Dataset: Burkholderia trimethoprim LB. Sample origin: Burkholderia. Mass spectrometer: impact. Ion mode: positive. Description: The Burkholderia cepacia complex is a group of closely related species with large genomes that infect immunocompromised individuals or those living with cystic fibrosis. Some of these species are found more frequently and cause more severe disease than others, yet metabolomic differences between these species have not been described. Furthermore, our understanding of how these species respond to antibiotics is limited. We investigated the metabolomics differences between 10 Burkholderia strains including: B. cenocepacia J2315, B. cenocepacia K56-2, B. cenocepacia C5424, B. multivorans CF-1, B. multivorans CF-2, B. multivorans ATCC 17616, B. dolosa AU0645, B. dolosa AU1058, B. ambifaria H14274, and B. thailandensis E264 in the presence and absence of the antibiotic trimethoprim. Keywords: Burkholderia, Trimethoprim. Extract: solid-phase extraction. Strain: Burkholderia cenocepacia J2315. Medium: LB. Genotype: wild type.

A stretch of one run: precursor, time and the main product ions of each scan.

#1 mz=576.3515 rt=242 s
70.0655; I=199
86.0970; I=68
110.0721; I=622
111.0749; I=37
116.0714; I=173
136.0767; I=124
138.0674; I=72
147.0775; I=42
178.1353; I=199
179.1384; I=28
183.1507; I=548
184.1537; I=55
206.1302; I=45
211.1460; I=279
212.1487; I=31
223.1572; I=648
224.1600; I=76
229.1568; I=125
235.1459; I=54
244.1316; I=128
251.1524; I=299
252.1548; I=42
263.1411; I=46
326.2104; I=180
327.2139; I=34
445.2517; I=47
461.2916; I=51
576.3550; I=999

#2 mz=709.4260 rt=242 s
70.0657; I=238
86.0972; I=34
115.0876; I=51
169.1350; I=239
185.1667; I=116
186.0885; I=56
187.0731; I=56
197.1302; I=148
198.1259; I=103
204.0998; I=168
211.1463; I=31
213.1620; I=198
226.1205; I=336
227.1241; I=60
244.1324; I=32
251.1239; I=41
284.1269; I=114
301.1533; I=999
302.1561; I=145
310.2158; I=106
331.1643; I=107
332.1675; I=54
428.2176; I=166
429.2206; I=135
430.2255; I=31
497.2758; I=123
707.3321; I=167
709.4300; I=693

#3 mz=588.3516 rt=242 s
70.0656; I=338
86.0971; I=103
95.0612; I=128
110.0724; I=50
116.0713; I=178
122.0723; I=330
129.1033; I=43
150.0673; I=64
155.0836; I=36
169.1353; I=76
183.1510; I=698
184.1540; I=79
197.1302; I=36
211.1460; I=316
212.1493; I=44
217.1350; I=40
218.1315; I=43
229.1568; I=126
235.1574; I=408
236.1605; I=60
244.1313; I=39
263.1524; I=639
264.1549; I=99
286.1786; I=40
326.2100; I=216
473.2910; I=142
474.2950; I=36
588.3549; I=999

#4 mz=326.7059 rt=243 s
70.0658; I=714
71.0691; I=36
72.0815; I=307
84.0455; I=84
86.0975; I=397
87.1009; I=26
101.0725; I=35
110.0730; I=45
115.0879; I=35
116.0724; I=115
130.0515; I=189
147.0783; I=240
169.1356; I=223
183.1509; I=31
185.1674; I=567
186.1707; I=65
197.1314; I=136
198.1320; I=26
209.1060; I=35
211.1468; I=31
213.1628; I=280
214.1663; I=29
227.1057; I=143
244.1324; I=999
245.1353; I=135
310.2170; I=119
311.2174; I=27
322.1913; I=21

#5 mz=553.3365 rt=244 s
70.0660; I=471
86.0975; I=162
87.0565; I=37
98.0612; I=39
126.0568; I=46
155.1201; I=38
167.0840; I=66
183.1516; I=93
184.1108; I=90
195.0786; I=62
200.1422; I=146
211.1470; I=87
212.1057; I=236
226.1217; I=36
229.1577; I=999
230.1611; I=110
239.1425; I=39
244.1324; I=124
245.1176; I=52
267.1378; I=38
309.1491; I=102
325.1917; I=98
326.1751; I=39
326.2116; I=851
327.2152; I=139
343.2024; I=46
446.7723; I=56
553.3412; I=946

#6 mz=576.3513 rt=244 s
70.0659; I=281
72.0812; I=30
86.0973; I=118
110.0724; I=691
111.0752; I=42
116.0721; I=186
136.0772; I=136
138.0678; I=97
147.0786; I=37
178.1360; I=223
183.1515; I=627
184.1553; I=57
206.1309; I=62
211.1466; I=302
212.1496; I=36
223.1581; I=704
224.1617; I=93
229.1578; I=136
235.1472; I=49
244.1322; I=142
245.1327; I=42
251.1535; I=368
252.1565; I=43
263.1421; I=46
326.2116; I=182
445.2531; I=53
461.2930; I=53
576.3577; I=999

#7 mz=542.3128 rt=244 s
70.0657; I=687
72.0817; I=148
86.0975; I=598
110.0723; I=110
116.0723; I=105
129.1036; I=144
136.0775; I=99
143.1198; I=598
147.0779; I=156
169.1357; I=229
171.1155; I=248
183.1516; I=222
197.1310; I=105
200.1428; I=253
211.1473; I=240
215.1420; I=457
226.1584; I=145
228.1368; I=206
229.1558; I=125
244.1324; I=759
245.1333; I=183
311.1748; I=115
329.1900; I=117
410.2475; I=203
427.2609; I=124
428.2575; I=282
540.3439; I=249
542.3188; I=999

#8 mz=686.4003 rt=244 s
70.0659; I=173
86.0976; I=125
112.0882; I=73
155.0836; I=53
157.1103; I=66
169.1104; I=117
197.1059; I=145
213.0896; I=49
214.1327; I=33
215.1417; I=154
217.1363; I=60
229.1578; I=307
230.1165; I=505
230.1595; I=32
231.1198; I=65
243.1371; I=513
244.1398; I=105
245.1336; I=37
356.2226; I=50
413.2360; I=94
430.2623; I=33
455.2927; I=85
456.2941; I=31
556.2960; I=40
573.3220; I=83
669.3814; I=54
684.4002; I=269
686.4068; I=999

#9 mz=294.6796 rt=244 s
70.0659; I=494
86.0979; I=295
87.1009; I=24
95.0616; I=326
107.0610; I=18
110.0726; I=56
116.0721; I=999
117.0757; I=55
120.0822; I=24
122.0727; I=959
123.0761; I=69
133.0412; I=24
141.1044; I=20
150.0685; I=66
167.1108; I=39
183.1522; I=96
218.1300; I=21
235.1587; I=285
236.1608; I=60
263.1537; I=734
264.1562; I=109

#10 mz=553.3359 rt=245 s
70.0664; I=441
86.0981; I=135
87.0572; I=44
98.0622; I=35
126.0576; I=46
155.1212; I=29
167.0849; I=80
183.1530; I=104
184.1119; I=88
195.0802; I=65
200.1432; I=111
211.1484; I=79
212.1073; I=248
213.1102; I=28
229.1592; I=999
230.1623; I=113
239.1448; I=47
244.1342; I=67
245.1184; I=45
267.1395; I=39
308.1676; I=39
309.1512; I=111
325.1942; I=93
326.1797; I=46
326.2140; I=674
327.2171; I=106
343.2043; I=58
446.7744; I=29

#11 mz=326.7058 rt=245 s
70.0664; I=708
71.0695; I=40
72.0820; I=300
84.0458; I=85
86.0982; I=432
87.1013; I=30
110.0734; I=85
116.0729; I=193
117.0759; I=42
130.0525; I=166
147.0792; I=241
169.1371; I=215
181.1116; I=32
183.1528; I=49
185.1685; I=575
186.1721; I=65
192.0809; I=34
197.1328; I=131
198.1321; I=30
209.1080; I=72
213.1643; I=278
214.1677; I=31
227.1073; I=137
244.1343; I=999
245.1370; I=133
310.2195; I=112
311.2214; I=35
322.1945; I=32

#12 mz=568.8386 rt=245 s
70.0664; I=275
72.0820; I=52
84.0824; I=26
86.0979; I=80
115.0890; I=39
129.1049; I=91
133.0639; I=45
143.1204; I=28
183.1528; I=29
198.1279; I=39
199.1119; I=25
213.0913; I=76
226.1235; I=192
227.1123; I=46
228.1745; I=47
229.1592; I=43
230.1181; I=999
231.1207; I=108
233.1328; I=25
243.1417; I=39
244.1350; I=36
329.1880; I=29
339.2107; I=85
468.2555; I=104
469.2589; I=28
485.7807; I=41
566.8208; I=28
567.3235; I=43

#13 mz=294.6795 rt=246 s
70.0665; I=434
71.0694; I=21
84.0826; I=18
86.0980; I=270
95.0622; I=312
110.0737; I=98
116.0730; I=999
117.0762; I=61
120.0837; I=18
122.0736; I=855
123.0771; I=82
133.0429; I=18
150.0690; I=62
167.0971; I=35
183.1523; I=61
193.1109; I=19
235.1606; I=289
236.1628; I=56
263.1557; I=620
264.1588; I=88
269.1657; I=22

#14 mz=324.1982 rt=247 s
70.0670; I=500
72.0829; I=63
86.0988; I=297
110.0741; I=380
116.0738; I=999
117.0772; I=60
130.0537; I=43
136.0906; I=94
138.0707; I=35
147.0805; I=45
166.0657; I=131
169.1379; I=42
181.1137; I=169
185.1698; I=139
192.0823; I=170
195.0676; I=31
196.1316; I=88
197.1340; I=36
209.1089; I=394
210.1127; I=45
211.1503; I=33
213.1664; I=62
227.1104; I=37
233.1466; I=41
244.1362; I=255
261.1412; I=26
310.2213; I=26
322.1972; I=247

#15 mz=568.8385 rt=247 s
70.0668; I=236
72.0826; I=38
84.0833; I=29
86.0986; I=82
110.0740; I=29
115.0896; I=27
129.1054; I=89
133.0641; I=49
183.1546; I=40
197.1347; I=25
198.1301; I=32
211.1498; I=32
213.0931; I=85
226.1249; I=170
227.1114; I=26
227.1280; I=28
228.1772; I=46
229.1613; I=37
230.1200; I=999
231.1226; I=113
243.1423; I=33
244.1373; I=35
329.1910; I=36
339.2123; I=70
468.2573; I=96
553.3511; I=21
566.8276; I=22
567.3348; I=34

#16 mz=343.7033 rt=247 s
70.0675; I=999
71.0709; I=51
86.0995; I=95
110.0754; I=65
112.0909; I=178
113.0754; I=26
116.0746; I=54
120.0853; I=76
127.0916; I=83
140.0871; I=28
142.1029; I=44
154.1036; I=33
155.0875; I=84
156.0999; I=40
157.1144; I=43
169.1146; I=196
183.1560; I=36
186.1418; I=121
197.1107; I=98
214.1378; I=256
215.1439; I=45
217.1422; I=52
229.1631; I=693
230.1661; I=85
243.1431; I=23
278.1659; I=71
288.6897; I=44
311.1945; I=38

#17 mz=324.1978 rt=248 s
70.0676; I=496
72.0836; I=58
86.0995; I=273
107.0027; I=28
110.0753; I=346
116.0748; I=999
117.0786; I=48
130.0547; I=26
136.0915; I=82
138.0712; I=41
147.0816; I=39
166.0669; I=133
169.1397; I=30
181.1151; I=147
185.1716; I=95
192.0840; I=160
193.0878; I=26
195.0691; I=55
196.1331; I=73
197.1360; I=36
209.1110; I=400
210.1135; I=37
211.1517; I=25
213.1678; I=41
233.1491; I=48
244.1383; I=174
261.1436; I=44
322.1990; I=261

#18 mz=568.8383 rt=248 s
70.0676; I=209
72.0833; I=35
84.0839; I=23
86.0996; I=69
110.0758; I=25
115.0901; I=23
129.1071; I=86
133.0658; I=40
169.1396; I=20
183.1551; I=27
197.1355; I=20
198.1307; I=28
211.1522; I=24
213.0945; I=93
226.1270; I=174
227.1292; I=26
228.1791; I=31
229.1628; I=38
230.1219; I=999
231.1248; I=105
243.1441; I=36
244.1396; I=34
329.1947; I=30
339.2155; I=83
468.2635; I=96
469.2659; I=28
553.3558; I=29
567.3361; I=23

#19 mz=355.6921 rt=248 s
70.0675; I=999
72.0834; I=288
83.0890; I=149
84.0474; I=96
84.0839; I=123
86.0636; I=345
86.0997; I=434
97.1048; I=347
104.0565; I=676
110.0752; I=790
114.0594; I=191
116.0748; I=585
120.0849; I=143
125.1006; I=332
129.1067; I=128
131.0862; I=347
183.1561; I=168
191.0737; I=119
199.1882; I=100
220.1549; I=156
267.1327; I=129
268.1411; I=419
269.1171; I=125
276.1407; I=99
288.6887; I=153
307.1914; I=91
346.6982; I=476
347.2001; I=251

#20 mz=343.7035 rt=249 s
70.0682; I=999
71.0712; I=48
86.1001; I=73
110.0762; I=56
112.0921; I=191
113.0762; I=26
115.0918; I=25
116.0756; I=42
120.0861; I=75
127.0922; I=77
140.0885; I=31
142.1035; I=51
154.1049; I=30
155.0888; I=92
156.1017; I=43
157.1158; I=46
169.1162; I=214
183.1575; I=33
186.1434; I=119
197.1126; I=96
214.1397; I=268
215.1447; I=39
217.1439; I=51
229.1648; I=724
230.1682; I=90
278.1682; I=80
288.6919; I=41
311.1974; I=42

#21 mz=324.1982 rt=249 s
70.0682; I=515
72.0838; I=82
86.1000; I=300
110.0762; I=418
111.0787; I=34
116.0755; I=999
117.0786; I=72
130.0553; I=33
136.0926; I=81
138.0723; I=48
147.0833; I=50
166.0682; I=119
169.1404; I=47
181.1166; I=138
185.1731; I=120
192.0853; I=188
195.0705; I=106
196.1349; I=77
197.1367; I=39
209.1128; I=373
210.1160; I=64
211.1541; I=37
213.1698; I=50
227.1127; I=41
233.1491; I=42
244.1399; I=208
261.1454; I=36
322.2014; I=236

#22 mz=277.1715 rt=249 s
69.0729; I=41
70.0682; I=999
71.0709; I=58
86.1002; I=880
87.0591; I=52
87.1023; I=40
97.0793; I=33
98.0645; I=31
110.0760; I=41
115.0917; I=32
120.0865; I=70
122.0648; I=33
125.0765; I=87
132.1084; I=47
150.0616; I=25
166.0929; I=37
167.0892; I=125
183.1571; I=136
184.1172; I=68
195.0857; I=60
211.1539; I=82
212.1124; I=211
229.1652; I=202
239.1496; I=30
254.1791; I=70

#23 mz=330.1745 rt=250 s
70.0682; I=999
71.0715; I=56
72.0839; I=330
84.0481; I=84
84.0845; I=108
86.1002; I=95
102.0599; I=94
110.0759; I=45
116.0756; I=113
120.0863; I=255
129.1078; I=79
130.0555; I=64
141.1081; I=67
143.1242; I=212
148.0668; I=174
167.0886; I=64
169.1051; I=73
171.1207; I=164
194.1332; I=58
197.1372; I=32
217.1434; I=265
218.1487; I=35
227.1128; I=97
229.1653; I=69
245.1250; I=638
246.1274; I=68
268.1779; I=201
316.1794; I=35

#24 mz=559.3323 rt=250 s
70.0681; I=231
71.0713; I=10
72.0839; I=34
86.1002; I=25
98.0644; I=30
110.0763; I=11
120.0859; I=13
126.0604; I=49
129.1078; I=10
147.0827; I=17
166.0936; I=14
167.1258; I=15
171.1568; I=47
183.1584; I=13
195.1216; I=25
199.1528; I=24
213.1328; I=22
217.1424; I=11
229.1656; I=20
244.1403; I=77
245.1419; I=14
263.1507; I=524
264.1541; I=83
265.1578; I=10
296.2103; I=20
360.2079; I=999
361.2110; I=209
362.2142; I=31

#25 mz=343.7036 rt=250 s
70.0687; I=999
71.0721; I=54
86.1011; I=65
110.0771; I=51
112.0929; I=187
113.0769; I=27
115.0929; I=25
116.0768; I=42
120.0871; I=70
127.0934; I=91
140.0896; I=26
142.1050; I=54
154.1057; I=35
155.0898; I=90
156.1027; I=49
157.1167; I=47
169.1177; I=212
183.1588; I=36
186.1450; I=125
197.1140; I=97
214.1414; I=283
215.1460; I=41
217.1459; I=54
229.1668; I=796
230.1703; I=99
278.1703; I=85
288.6942; I=56
311.1993; I=42

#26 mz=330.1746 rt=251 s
70.0687; I=999
71.0720; I=52
72.0845; I=249
84.0487; I=65
84.0853; I=92
86.1009; I=71
102.0603; I=93
110.0773; I=35
116.0767; I=65
120.0871; I=201
129.1092; I=56
130.0572; I=57
141.1096; I=74
143.1254; I=185
148.0683; I=150
167.0902; I=61
169.1061; I=44
171.1217; I=144
194.1353; I=40
217.1453; I=225
218.1472; I=25
227.1155; I=56
229.1670; I=59
245.1271; I=525
246.1303; I=82
268.1797; I=165
269.1822; I=22
316.1823; I=21

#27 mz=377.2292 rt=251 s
70.0686; I=999
71.0720; I=53
72.0845; I=179
84.0487; I=64
86.1007; I=456
110.0766; I=57
115.0928; I=75
120.0722; I=113
120.0870; I=572
121.0904; I=55
169.1424; I=116
183.1588; I=80
185.1743; I=401
197.1387; I=61
213.1710; I=465
214.1406; I=47
214.1738; I=49
216.0995; I=223
217.1450; I=176
226.1306; I=87
229.1667; I=804
230.1256; I=48
230.1700; I=109
244.1416; I=48
245.1419; I=247
278.1699; I=101
328.1691; I=52
345.1950; I=139

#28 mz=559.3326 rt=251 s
70.0687; I=230
71.0718; I=12
72.0846; I=32
86.1008; I=25
98.0650; I=27
120.0867; I=10
126.0614; I=43
129.1097; I=13
147.0841; I=16
166.0947; I=11
167.1268; I=13
171.1582; I=49
183.1587; I=14
195.1225; I=21
199.1541; I=23
213.1346; I=18
217.1448; I=13
229.1670; I=15
242.1625; I=14
244.1421; I=75
245.1436; I=18
263.1529; I=525
264.1562; I=82
296.2131; I=21
360.2106; I=999
361.2141; I=217
362.2162; I=30

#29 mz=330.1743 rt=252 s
70.0693; I=999
71.0725; I=71
72.0850; I=303
84.0496; I=71
84.0861; I=115
86.1015; I=74
102.0614; I=74
116.0776; I=48
120.0883; I=217
127.0937; I=28
129.1102; I=54
130.0577; I=58
141.1109; I=81
143.1267; I=173
148.0698; I=162
155.0905; I=30
167.0916; I=58
169.1080; I=61
171.1231; I=172
194.1359; I=47
217.1466; I=253
218.1500; I=47
227.1165; I=79
229.1683; I=80
245.1291; I=632
246.1328; I=73
268.1818; I=185
316.1846; I=47

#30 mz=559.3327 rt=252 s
70.0692; I=236
71.0728; I=14
72.0850; I=39
86.1016; I=31
98.0659; I=27
120.0881; I=14
126.0626; I=43
129.1099; I=13
147.0854; I=20
166.0963; I=14
167.1280; I=16
171.1596; I=47
183.1602; I=13
195.1249; I=21
199.1562; I=22
213.1364; I=16
217.1469; I=12
226.1691; I=15
229.1693; I=13
242.1648; I=23
244.1441; I=90
245.1460; I=15
263.1549; I=531
264.1585; I=85
296.2150; I=23
360.2137; I=999
361.2169; I=211
362.2193; I=26

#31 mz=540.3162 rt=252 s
70.0692; I=421
72.0846; I=54
86.1015; I=182
110.0781; I=74
129.1101; I=113
130.0576; I=65
136.0834; I=73
147.0854; I=222
169.1443; I=129
175.1007; I=62
183.1604; I=128
185.1764; I=67
197.1407; I=87
200.1517; I=233
203.0992; I=56
211.1570; I=108
213.1734; I=72
215.1519; I=392
217.1434; I=57
226.1325; I=98
226.1689; I=199
228.1477; I=103
244.1438; I=999
245.1467; I=168
263.1558; I=66
419.7691; I=54
434.2679; I=127
434.7672; I=70

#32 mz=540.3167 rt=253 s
70.0697; I=380
72.0853; I=40
84.0866; I=48
86.1021; I=149
129.1109; I=89
130.0590; I=55
136.0846; I=53
147.0868; I=216
169.1450; I=74
175.1023; I=63
183.1621; I=66
185.1781; I=48
197.1430; I=59
200.1531; I=137
203.0987; I=54
211.1591; I=57
213.1744; I=60
215.1539; I=281
226.1340; I=55
226.1705; I=210
227.1180; I=66
228.1507; I=83
229.1691; I=49
244.1458; I=999
245.1488; I=145
263.1576; I=45
434.2709; I=85
439.3104; I=54

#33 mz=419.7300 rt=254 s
70.0697; I=659
71.0732; I=39
72.0858; I=52
86.1021; I=131
110.0786; I=254
116.0784; I=56
120.0892; I=74
127.0947; I=57
129.1111; I=63
133.0700; I=46
136.0854; I=235
155.0924; I=247
156.0902; I=40
183.1617; I=143
213.1020; I=104
217.1484; I=139
229.1711; I=50
230.1293; I=999
231.1326; I=94
235.1608; I=152
236.1639; I=35
240.1875; I=43
245.1457; I=124
263.1581; I=81
288.6983; I=85
337.2471; I=78
365.2439; I=135
366.2448; I=42

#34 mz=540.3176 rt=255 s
70.0702; I=278
84.0865; I=40
86.1026; I=86
104.0599; I=37
115.0951; I=45
129.1113; I=61
130.0595; I=52
147.0870; I=202
169.1457; I=59
175.1026; I=60
183.1624; I=41
185.1782; I=44
197.1423; I=41
200.1539; I=81
203.0996; I=75
211.1597; I=46
213.1758; I=50
215.1548; I=174
226.1342; I=44
226.1712; I=188
227.1194; I=59
228.1508; I=53
244.1470; I=999
245.1496; I=137
325.2483; I=49
434.2737; I=74
439.3110; I=45
439.8120; I=33

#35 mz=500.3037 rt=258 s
70.0698; I=588
72.0855; I=186
86.1023; I=406
110.0787; I=491
127.0952; I=93
129.1110; I=103
155.0919; I=173
156.0880; I=86
169.1451; I=474
183.1616; I=87
185.1776; I=346
197.1421; I=206
198.1412; I=63
211.1586; I=67
213.1744; I=361
215.1532; I=218
217.1469; I=66
226.1344; I=194
226.1703; I=76
229.1701; I=290
272.1793; I=64
294.1405; I=66
363.2025; I=176
366.2381; I=58
394.2534; I=999
394.7560; I=374
395.2567; I=140
498.3626; I=300

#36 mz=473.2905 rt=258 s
70.0698; I=679
72.0852; I=57
84.0498; I=41
86.1023; I=892
87.1061; I=55
102.0615; I=112
110.0784; I=118
118.0947; I=43
120.0887; I=110
129.1107; I=81
173.1398; I=48
183.1616; I=88
197.1416; I=55
211.1596; I=58
215.1537; I=372
216.1566; I=55
217.1486; I=148
229.1702; I=999
230.1726; I=96
231.1865; I=517
232.1896; I=69
243.1503; I=403
244.1533; I=60
245.1455; I=100
261.0258; I=45
263.1588; I=55
356.2420; I=238
357.2451; I=43

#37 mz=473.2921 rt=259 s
70.0700; I=583
72.0855; I=37
84.0860; I=44
86.1024; I=691
87.1050; I=36
102.0622; I=99
110.0785; I=86
116.0785; I=33
118.0947; I=35
120.0893; I=107
129.1111; I=58
173.1404; I=64
183.1623; I=85
197.1420; I=47
211.1594; I=46
215.1541; I=254
217.1490; I=135
229.1707; I=999
230.1740; I=123
231.1863; I=375
232.1908; I=46
243.1511; I=294
244.1523; I=50
245.1456; I=76
263.1586; I=54
356.2430; I=184
357.2450; I=43
360.2211; I=45

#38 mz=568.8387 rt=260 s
70.0697; I=182
72.0853; I=28
84.0865; I=23
86.1022; I=50
115.0940; I=16
129.1111; I=69
133.0699; I=52
169.1443; I=14
183.1616; I=26
197.1422; I=17
198.1373; I=37
213.1013; I=91
226.1344; I=171
227.1371; I=23
228.1864; I=48
229.1710; I=17
230.1292; I=999
231.1323; I=111
232.1339; I=15
243.1522; I=38
244.1462; I=19
329.2044; I=41
339.2257; I=83
340.2289; I=15
356.2443; I=13
440.2802; I=16
468.2772; I=103
469.2808; I=22

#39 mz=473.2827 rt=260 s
70.0699; I=572
71.0726; I=26
72.0858; I=46
84.0507; I=26
84.0865; I=45
86.1022; I=391
87.1055; I=32
102.0621; I=43
110.0786; I=99
116.0784; I=42
120.0892; I=128
129.1111; I=64
173.1402; I=61
183.1617; I=115
201.1373; I=35
211.1582; I=59
215.1539; I=129
217.1487; I=127
229.1705; I=999
230.1730; I=96
231.1863; I=157
243.1505; I=130
244.1488; I=35
244.1836; I=31
245.1449; I=98
263.1596; I=48
356.2434; I=73
360.2186; I=46

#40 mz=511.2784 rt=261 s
70.0698; I=559
72.0856; I=230
86.1023; I=158
110.0787; I=301
116.0783; I=132
120.0884; I=62
136.0851; I=143
143.1277; I=373
171.1247; I=256
171.1608; I=65
183.1611; I=68
197.1416; I=59
198.1376; I=59
199.1579; I=76
215.1531; I=65
226.1343; I=352
229.1708; I=420
233.1446; I=282
235.1353; I=85
245.1312; I=261
251.1683; I=67
253.1471; I=107
261.1419; I=134
339.2261; I=118
414.2463; I=61
426.2533; I=999
426.7547; I=489
427.2570; I=152

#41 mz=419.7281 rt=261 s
70.0698; I=607
72.0856; I=36
86.1021; I=113
110.0787; I=95
116.0785; I=54
120.0888; I=60
127.0946; I=53
129.1114; I=33
133.0697; I=50
136.0852; I=114
155.0920; I=256
156.0926; I=28
183.1620; I=155
185.1771; I=29
213.1015; I=100
217.1487; I=163
230.1294; I=999
231.1322; I=105
235.1604; I=66
240.1857; I=32
245.1464; I=114
252.1527; I=51
263.1579; I=46
288.6986; I=46
337.2469; I=72
365.2437; I=134
366.2445; I=28
399.2293; I=32

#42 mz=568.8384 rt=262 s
70.0698; I=198
72.0854; I=31
84.0867; I=20
86.1023; I=47
115.0947; I=22
129.1111; I=67
133.0697; I=44
183.1619; I=20
197.1416; I=13
198.1370; I=31
213.1017; I=78
215.1537; I=12
226.1343; I=180
227.1373; I=19
228.1867; I=45
229.1705; I=14
230.1291; I=999
231.1320; I=106
243.1520; I=31
244.1468; I=15
329.2040; I=37
339.2261; I=93
340.2286; I=19
356.2451; I=17
440.2812; I=16
454.3149; I=12
468.2773; I=115
469.2808; I=28

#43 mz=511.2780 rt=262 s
70.0698; I=699
72.0854; I=277
86.1022; I=227
110.0787; I=304
116.0785; I=141
120.0888; I=98
129.1111; I=76
136.0848; I=156
143.1276; I=378
171.1242; I=241
171.1610; I=89
183.1615; I=101
199.1576; I=94
215.1542; I=83
217.1493; I=77
226.1343; I=422
229.1703; I=662
233.1441; I=299
235.1359; I=116
245.1308; I=264
251.1677; I=85
253.1469; I=96
261.1408; I=120
339.2266; I=138
413.7732; I=151
426.2527; I=999
426.7543; I=493
427.2559; I=146

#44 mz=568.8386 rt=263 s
70.0697; I=191
72.0854; I=32
84.0864; I=23
86.1023; I=45
115.0943; I=19
129.1109; I=64
133.0697; I=50
169.1450; I=12
183.1611; I=18
197.1415; I=15
198.1371; I=29
211.1580; I=13
213.1013; I=88
226.1335; I=175
227.1370; I=21
228.1858; I=39
229.1708; I=14
230.1288; I=999
231.1319; I=111
243.1519; I=32
329.2039; I=36
339.2252; I=86
340.2278; I=20
356.2465; I=16
440.2817; I=17
454.3155; I=13
468.2767; I=113
469.2799; I=25

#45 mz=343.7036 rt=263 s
70.0696; I=999
71.0726; I=57
72.0854; I=50
86.1021; I=228
110.0783; I=121
112.0946; I=154
116.0786; I=117
120.0887; I=75
127.0948; I=49
142.1070; I=65
155.0931; I=65
156.1064; I=30
157.1199; I=54
169.1194; I=143
183.1608; I=48
186.1474; I=100
197.1170; I=80
213.1014; I=75
214.1443; I=220
215.1537; I=117
217.1499; I=49
229.1700; I=562
230.1284; I=59
230.1720; I=70
243.1502; I=60
278.1745; I=36
311.2050; I=35
337.7289; I=32

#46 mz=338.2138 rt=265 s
70.0695; I=339
72.0853; I=31
86.1021; I=192
110.0786; I=376
111.0815; I=28
116.0781; I=999
117.0814; I=62
120.0884; I=20
136.0702; I=37
138.0749; I=34
148.0674; I=24
164.1297; I=45
166.0721; I=216
178.1463; I=22
204.1374; I=22
205.1355; I=18
209.1540; I=61
210.1563; I=55
211.1568; I=18
220.1231; I=111
223.1687; I=28
224.1543; I=24
233.1556; I=40
237.1502; I=308
238.1532; I=32
251.1667; I=31
261.1533; I=37
266.7017; I=18

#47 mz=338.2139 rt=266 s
70.0695; I=307
71.0727; I=18
72.0850; I=37
86.1019; I=191
110.0783; I=362
111.0815; I=29
116.0781; I=999
117.0816; I=62
120.0885; I=36
136.0712; I=19
138.0750; I=44
164.1288; I=51
166.0718; I=225
167.0757; I=17
178.1456; I=30
183.1626; I=18
204.1376; I=15
209.1535; I=71
210.1554; I=56
220.1224; I=115
223.1692; I=31
233.1557; I=39
237.1502; I=304
238.1541; I=37
251.1660; I=25
261.1518; I=36
266.7015; I=19
279.1632; I=20

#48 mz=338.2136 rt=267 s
70.0694; I=339
71.0723; I=16
72.0851; I=24
86.1018; I=199
110.0781; I=402
111.0807; I=25
116.0779; I=999
117.0813; I=56
138.0751; I=46
148.0606; I=16
164.1290; I=54
166.0717; I=256
167.0752; I=17
178.1454; I=23
183.1604; I=17
209.1529; I=71
210.1551; I=58
220.1222; I=123
221.1248; I=17
223.1700; I=35
233.1546; I=38
237.1503; I=317
238.1530; I=35
251.1662; I=30
261.1503; I=32
266.7013; I=20
279.1646; I=16
324.2484; I=20

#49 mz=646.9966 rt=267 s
70.0695; I=349
86.1017; I=160
104.0598; I=221
120.0882; I=331
155.0918; I=211
183.1611; I=374
195.1261; I=143
211.1580; I=277
212.1579; I=130
217.1501; I=239
226.1330; I=158
245.1451; I=145
266.1423; I=169
296.1792; I=126
314.6718; I=161
323.1924; I=136
331.1822; I=227
340.1544; I=310
343.2200; I=311
350.1931; I=135
363.2008; I=119
419.7469; I=123
428.2415; I=531
429.2448; I=126
447.2528; I=422
612.0195; I=117
644.3826; I=324
645.3784; I=999

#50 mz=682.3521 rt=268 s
70.0696; I=329
86.1024; I=191
101.0773; I=174
110.0785; I=353
155.0937; I=108
183.1611; I=250
207.1384; I=183
211.1577; I=164
215.1531; I=105
229.1696; I=334
230.1285; I=999
235.1334; I=297
243.1497; I=730
244.1472; I=172
266.1435; I=156
278.1687; I=151
296.1796; I=123
326.2285; I=98
339.2269; I=117
356.2406; I=283
363.2004; I=216
396.2212; I=94
440.2792; I=130
455.3156; I=102
530.3315; I=94
568.8732; I=114
577.3182; I=117
680.3987; I=98

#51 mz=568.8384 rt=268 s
70.0695; I=162
72.0853; I=26
84.0862; I=18
86.1020; I=33
115.0940; I=19
129.1104; I=62
133.0693; I=47
198.1366; I=29
213.1008; I=90
226.1333; I=179
227.1364; I=23
228.1853; I=44
230.1283; I=999
231.1310; I=109
232.1334; I=13
243.1519; I=29
329.2028; I=40
339.2247; I=108
340.2274; I=20
356.2436; I=15
440.2790; I=20
453.3115; I=14
454.3130; I=19
468.2760; I=162
469.2787; I=40
502.8426; I=20
553.3708; I=13
566.4024; I=14
